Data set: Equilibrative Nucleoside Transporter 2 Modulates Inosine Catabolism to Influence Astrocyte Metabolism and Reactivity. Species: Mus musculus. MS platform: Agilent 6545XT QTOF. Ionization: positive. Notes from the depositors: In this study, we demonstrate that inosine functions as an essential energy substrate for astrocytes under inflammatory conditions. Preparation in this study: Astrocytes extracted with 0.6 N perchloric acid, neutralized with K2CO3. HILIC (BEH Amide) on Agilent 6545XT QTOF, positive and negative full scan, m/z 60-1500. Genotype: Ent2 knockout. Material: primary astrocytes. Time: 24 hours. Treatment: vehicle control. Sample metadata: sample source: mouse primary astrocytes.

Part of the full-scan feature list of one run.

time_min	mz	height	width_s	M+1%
1.68	350.028	4.9e2	5	-
1.68	153.091	4.6e2	21	-
1.68	82.040	4.5e2	7	-
1.68	449.358	2.6e2	6	-
1.69	130.086	6.7e2	19	-
1.69	261.189	4.6e2	10	-
1.69	199.191	3.4e2	6	-
1.69	560.415	3.0e2	4	-
1.69	234.917	2.7e2	5	-
1.70	160.901	8.5e2	17	-
1.70	113.115	3.4e2	8	-
1.70	178.134	1.3e3	9	-
1.70	124.076	8.6e2	7	-
1.70	82.998	3.7e2	18	-
1.71	55.054	4.6e2	5	-
1.72	200.037	9.0e2	10	-
1.72	250.891	3.4e2	11	-
1.72	213.068	3.2e2	8	-
1.72	198.112	2.4e2	3	-
1.74	100.082	3.8e2	3	-
1.74	89.060	3.6e2	5	-
1.74	144.011	3.3e2	10	-
1.75	153.074	6.7e2	13	-
1.75	185.127	2.3e2	3	-
1.76	196.082	1.5e3	8	-
1.76	197.103	6.6e2	5	-
1.76	132.101	3.6e2	7	-
1.76	262.981	2.5e2	7	-
1.77	103.955	1.3e3	14	-
1.77	79.054	6.7e2	16	-
1.78	235.020	5.1e2	13	-
1.78	96.080	4.7e2	34	-
1.78	265.003	3.0e2	6	-
1.79	105.954	5.0e2	15	-
1.79	124.024	4.6e2	18	-
1.79	251.982	4.6e2	15	-
1.79	317.200	4.3e2	2	-
1.79	101.108	3.9e2	5	-
1.80	98.975	1.5e3	40	-
1.80	448.011	8.3e2	9	-
1.80	169.133	3.5e2	22	-
1.80	208.071	4.9e2	7	-
1.80	73.085	4.5e2	26	-
1.80	103.051	4.5e2	2	-
1.80	108.080	4.0e2	12	-
1.81	339.141	7.4e2	7	-
1.81	117.110	5.7e2	12	-
1.81	157.169	5.1e2	18	-
1.81	102.091	4.8e2	6	-
1.82	86.096	1.5e3	37	-
1.82	223.976	8.0e2	16	-
1.82	248.063	6.4e2	8	-
1.82	184.180	2.9e2	3	-
1.82	166.086	2.6e2	10	-
1.83	124.077	7.2e2	4	-
1.83	70.065	4.9e2	24	-
1.83	241.003	4.0e2	13	-
1.83	211.135	3.0e2	8	-
1.83	88.076	2.8e2	7	-
1.83	199.191	2.8e2	2	-
1.84	93.044	7.1e2	11	-
1.84	228.193	5.4e2	31	-
1.85	175.001	8.3e2	6	-
1.85	247.074	7.8e2	10	-
1.85	100.112	7.0e2	5	-
1.85	110.096	6.3e2	19	-
1.85	198.196	6.0e2	18	-
1.85	83.085	5.4e2	10	-
1.85	157.134	4.0e2	5	-
1.85	122.081	1.4e3	8	-
1.85	86.071	4.9e2	11	-
1.85	370.106	4.7e2	8	-
1.86	196.143	6.7e2	6	-
1.86	240.102	6.1e2	6	-
1.86	179.116	3.8e2	3	-
1.86	180.102	3.5e2	15	-
1.87	154.133	1.0e3	5	-
1.87	376.183	8.0e2	3	-
1.87	244.011	6.0e2	6	-
1.87	55.054	5.6e2	7	-
1.87	85.051	5.2e2	2	-
1.87	158.027	5.1e2	10	-
1.87	155.070	5.0e2	45	-
1.87	352.044	4.9e2	4	-
1.87	112.095	4.0e2	26	-
1.87	304.212	2.6e2	2	-
1.88	272.185	1.5e3	7	-
1.88	103.086	1.5e3	7	-
1.88	185.165	9.1e2	4	-
1.88	80.948	9.1e2	3	-
1.88	120.020	8.5e2	6	-
1.88	253.061	8.3e2	3	-
1.88	112.895	7.9e2	3	-
1.88	85.028	6.4e2	9	-
1.88	111.043	4.7e2	9	-
1.88	290.123	4.2e2	6	-
1.88	116.053	3.9e2	9	-
1.88	85.065	3.9e2	9	-
1.88	226.180	3.7e2	6	-
1.88	299.015	3.3e2	4	-
1.88	155.108	2.8e2	10	-
1.89	182.031	1.0e3	10	-
1.89	213.069	9.8e2	4	-
1.89	129.102	9.5e2	4	-
1.89	118.122	6.1e2	8	-
1.89	330.056	5.5e2	6	-
1.89	193.994	4.6e2	2	-
1.90	399.346	9.9e2	13	-
1.90	181.999	9.8e2	2	-
1.90	91.054	9.7e2	4	-
1.90	183.996	7.5e2	3	-
1.90	96.922	6.6e2	3	-
1.90	391.284	6.2e2	5	-
1.90	425.362	5.6e2	3	-
1.90	95.024	5.2e2	11	-
1.90	207.025	5.1e2	2	-
1.90	82.040	4.5e2	6	-
1.90	250.986	4.3e2	5	-
1.90	343.005	4.1e2	2	-
1.90	290.001	3.6e2	2	-
1.90	116.016	3.3e2	4	-
1.90	182.082	3.1e2	4	-
1.90	159.059	1.5e3	3	-
1.90	118.066	1.2e3	2	-
1.90	149.024	1.1e3	5	-
1.90	141.010	1.0e3	3	-
1.90	99.055	8.7e2	3	-
1.90	183.021	7.9e2	3	-
1.90	165.009	7.1e2	3	-
1.90	225.035	5.8e2	4	-
1.90	709.070	4.6e2	3	-
1.91	446.052	1.4e3	4	-
1.91	444.055	1.1e3	4	-
1.91	713.064	1.1e3	4	-
1.91	711.067	9.4e2	4	-
1.91	393.050	9.4e2	8	-
1.91	715.061	8.6e2	4	-
1.91	497.059	4.9e2	7	-
1.91	717.058	4.5e2	3	-
1.91	442.059	3.5e2	4	-
1.92	499.056	7.6e2	5	-
1.92	448.049	7.3e2	5	-
1.92	501.053	5.8e2	5	-
1.92	395.047	5.7e2	6	-
1.93	554.055	3.7e2	8	-
1.94	391.053	9.3e2	8	-
1.94	389.056	3.7e2	7	-
1.95	552.058	4.3e2	10	-
1.95	553.056	3.7e2	4	-
1.95	1192.088	5.4e2	12	-
1.96	336.052	1.1e3	15	-
1.96	249.070	3.1e2	3	-
1.96	551.059	2.3e2	2	-
1.97	1190.090	3.1e2	5	-
2.00	1194.085	6.2e2	12	-
2.02	1196.082	4.7e2	12	-
2.03	126.037	5.7e2	14	-
2.05	553.057	3.1e2	4	-
2.06	143.063	1.1e3	14	-
2.07	73.034	3.5e2	13	-
2.08	90.061	1.2e3	13	-
2.08	71.037	1.1e3	14	-
2.08	196.067	7.5e2	15	-
2.09	181.038	1.4e3	15	-
2.09	141.067	1.3e3	15	-
2.09	124.041	1.0e3	14	-
2.09	246.170	8.6e2	5	-
2.09	234.041	8.0e2	15	-
2.09	194.070	5.6e2	14	-
2.10	230.046	1.3e3	13	-
2.10	342.044	7.8e2	15	-
2.10	107.087	1.0e3	17	-
2.11	289.040	6.4e2	14	-
2.11	249.070	4.0e2	5	-
2.11	126.020	3.4e2	3	-
2.11	95.024	3.4e2	3	-
2.11	81.913	3.2e2	6	-
2.12	290.002	9.2e2	5	-
2.12	291.998	6.5e2	4	-
2.12	236.999	5.8e2	5	-
2.12	185.993	4.9e2	4	-
2.12	341.007	4.9e2	4	-
2.12	244.153	4.2e2	7	-
2.12	202.928	3.7e2	4	-
2.12	159.052	3.6e2	2	-
2.13	83.911	1.4e3	30	-
2.13	343.005	9.2e2	5	-
2.13	345.002	7.9e2	5	-
2.13	119.035	6.6e2	6	-
2.13	199.970	6.6e2	4	-
2.13	85.910	6.6e2	11	-
2.13	197.973	5.4e2	4	-
2.13	94.040	4.5e2	3	-
2.13	199.982	4.5e2	11	-
2.13	165.054	4.1e2	5	-
2.13	71.086	3.7e2	2	-
2.14	81.070	9.6e2	44	-
2.14	110.045	8.5e2	6	-
2.14	125.071	7.2e2	44	-
2.14	425.361	6.5e2	19	-
2.14	288.005	6.5e2	4	-
2.14	186.953	6.0e2	6	-
2.14	78.985	5.7e2	6	-
2.14	235.001	5.3e2	4	-
2.14	274.085	4.5e2	2	-
2.14	93.019	4.3e2	4	-
2.14	108.045	4.0e2	9	-
2.14	83.085	3.8e2	18	-
2.14	349.957	3.0e2	4	-
2.14	197.003	2.5e2	2	-
2.15	399.346	9.4e2	21	-
2.15	427.377	8.1e2	21	-
2.15	314.091	7.0e2	5	-
2.15	188.951	6.5e2	4	-
2.15	114.893	3.6e2	10	-
2.15	347.961	3.3e2	4	-
2.15	98.919	2.9e2	2	-
2.15	111.044	5.0e2	43	-
2.15	96.045	3.7e2	6	-
2.15	226.107	3.6e2	9	-
2.15	181.124	3.3e2	8	-
2.15	57.043	2.8e2	5	-
2.16	96.922	7.8e2	13	-
2.16	615.402	5.9e2	6	-
2.16	204.925	5.3e2	5	-
2.16	137.097	4.8e2	7	-
2.16	193.123	3.3e2	8	-
2.17	85.028	1.4e3	11	-
2.17	109.101	7.5e2	20	-
2.17	106.066	3.3e2	4	-
2.17	151.087	3.2e2	4	-
2.18	95.086	9.9e2	37	-
2.18	156.139	4.0e2	9	-
2.19	86.990	1.5e3	5	-
2.19	70.065	1.3e3	9	-
2.19	90.037	8.1e2	4	-
2.19	137.069	7.0e2	5	-
2.19	239.186	5.8e2	9	-
2.19	129.102	5.6e2	16	-
2.19	179.079	4.8e2	5	-
2.19	74.060	3.7e2	7	-
2.20	315.111	1.4e3	6	-
2.20	216.116	1.2e3	9	-
2.20	183.076	1.0e3	6	-
2.20	144.011	6.6e2	5	-
2.20	171.059	5.6e2	5	-
2.20	112.022	3.9e2	3	-
2.20	139.032	3.8e2	4	-
2.20	196.143	3.5e2	4	-
2.20	58.029	2.5e2	2	-
2.20	102.055	1.2e3	7	-
2.20	170.044	1.1e3	6	-
2.20	80.948	8.2e2	13	-
2.20	242.132	6.9e2	4	-
2.20	89.042	5.7e2	8	-
2.20	80.050	5.5e2	10	-
2.20	243.041	5.2e2	5	-
2.20	57.034	4.1e2	6	-
2.20	190.015	3.8e2	6	-
2.21	131.049	1.2e3	6	-
2.21	157.043	9.3e2	6	-
2.21	156.048	7.6e2	6	-
2.21	239.046	7.0e2	4	-
2.21	210.050	5.6e2	8	-
2.21	199.090	4.5e2	7	-
2.21	98.006	3.9e2	4	-
2.21	82.945	3.5e2	10	-
2.22	105.070	3.5e2	11	-
2.22	82.914	3.0e2	3	-
2.22	143.078	2.9e2	4	-
2.23	149.059	4.4e2	5	-
2.23	142.064	3.9e2	5	-
2.23	165.054	3.5e2	3	-
2.24	79.054	1.1e3	9	-
2.24	110.035	9.4e2	10	-
2.24	173.082	4.9e2	11	-
2.24	143.073	3.5e2	6	-
2.25	146.060	1.4e3	7	-
2.25	93.070	1.0e3	13	-
2.25	297.154	4.1e2	5	-
2.25	106.065	3.0e2	8	-
2.25	147.988	1.5e3	5	-
2.25	153.059	8.9e2	10	-
2.25	112.895	8.3e2	12	-
2.25	182.081	5.1e2	21	-
2.25	121.064	4.4e2	11	-
2.25	447.344	4.2e2	17	-
2.25	249.061	4.2e2	8	-
2.25	82.998	3.2e2	14	-
2.26	168.065	1.2e3	5	-
2.26	205.096	9.1e2	7	-
2.26	130.065	7.3e2	8	-
2.26	139.075	7.1e2	43	-
2.26	421.328	5.8e2	17	-
2.26	303.010	5.0e2	4	-
2.26	235.020	4.4e2	3	-
2.26	372.008	4.2e2	3	-
2.26	115.054	3.4e2	3	-
2.26	170.060	3.0e2	3	-
2.26	158.084	2.9e2	5	-
2.27	247.073	1.1e3	7	-
2.27	326.091	7.3e2	10	-
2.27	144.080	6.3e2	7	-
2.27	227.096	6.1e2	5	-
2.27	156.077	6.1e2	6	-
2.27	118.066	5.3e2	9	-
2.27	243.132	2.9e2	5	-
2.28	95.060	1.3e3	7	-
2.28	253.075	1.2e3	4	-
2.28	240.043	1.0e3	4	-
2.28	111.080	7.2e2	14	-
2.28	109.064	6.9e2	10	-
2.28	196.054	4.9e2	4	-
2.28	288.289	4.6e2	40	-
2.28	225.081	3.8e2	3	-
2.28	130.086	3.7e2	20	-
2.28	199.108	3.6e2	2	-
2.28	141.091	3.1e2	11	-
2.29	154.133	1.6e3	12	-
2.29	242.126	9.8e2	10	-
2.29	276.178	5.4e2	14	-
2.29	160.095	5.2e2	8	-
2.29	55.054	4.8e2	19	-
2.29	257.068	3.7e2	10	-
2.29	150.111	3.3e2	2	-
2.30	201.101	1.5e3	10	-
2.30	137.097	6.3e2	3	-
2.30	251.982	6.0e2	19	-
2.30	94.065	4.7e2	9	-
2.30	117.057	4.4e2	6	-
2.30	136.075	4.1e2	9	-
2.30	88.039	3.4e2	11	-
2.30	114.092	3.1e2	6	-
2.30	291.070	1.6e3	12	-
2.30	174.038	1.3e3	9	-
2.30	123.116	4.8e2	23	-
2.30	180.102	4.3e2	24	-
2.31	355.117	1.1e3	10	-
2.31	253.127	3.7e2	7	-
2.31	121.040	3.4e2	12	-
2.31	337.141	3.4e2	10	-
2.31	170.080	3.0e2	3	-
2.32	123.081	1.3e3	43	-
2.32	114.066	1.0e3	42	-
2.32	223.977	1.0e3	21	-
2.32	74.096	3.9e2	12	-
2.32	109.039	3.3e2	9	-
2.32	169.133	3.3e2	4	-
2.32	89.060	3.0e2	5	-
2.33	358.135	5.5e2	10	-
2.33	116.071	4.7e2	14	-
2.33	99.099	4.2e2	14	-
2.34	153.091	5.5e2	43	-
2.34	231.025	4.6e2	39	-
2.34	219.042	4.2e2	4	-
2.34	228.193	3.9e2	20	-
2.34	413.265	3.8e2	14	-
2.34	156.048	3.7e2	5	-
2.34	89.042	3.1e2	2	-
2.34	325.166	3.1e2	3	-
2.35	204.116	8.6e2	5	-
2.35	395.089	7.2e2	9	-
2.35	58.995	4.5e2	4	-
2.35	117.110	4.5e2	12	-
2.35	176.065	4.1e2	10	-
2.35	196.169	3.4e2	7	-
2.35	215.138	3.4e2	4	-
2.35	140.126	2.9e2	5	-
2.35	237.194	4.5e2	36	-
2.35	170.128	3.6e2	3	-
2.35	155.107	3.3e2	19	-
2.35	81.913	3.0e2	10	-
2.36	303.185	1.4e3	9	-
2.36	97.065	1.3e3	44	-
2.36	109.076	1.3e3	14	-
2.36	100.039	1.1e3	5	-
2.36	98.006	8.2e2	4	-
2.36	307.044	7.7e2	13	-
2.36	247.056	6.0e2	3	-
2.36	162.021	5.1e2	4	-
2.36	126.001	4.4e2	5	-
2.36	216.080	4.3e2	3	-
2.36	377.184	4.1e2	3	-
2.36	234.090	3.3e2	12	-
2.36	250.986	3.3e2	18	-
2.36	229.028	2.9e2	2	-
2.36	108.044	2.9e2	9	-
2.37	246.066	1.6e3	4	-
2.37	240.077	1.5e3	4	-
2.37	306.049	1.1e3	4	-
2.37	250.080	9.5e2	4	-
2.37	228.098	8.8e2	5	-
2.37	168.011	7.8e2	5	-
2.37	233.058	5.8e2	5	-
2.37	122.096	5.7e2	22	-
2.37	322.022	5.5e2	4	-
2.37	188.037	4.7e2	4	-
2.37	324.006	4.6e2	3	-
2.37	157.043	4.6e2	3	-
2.37	129.066	4.1e2	3	-
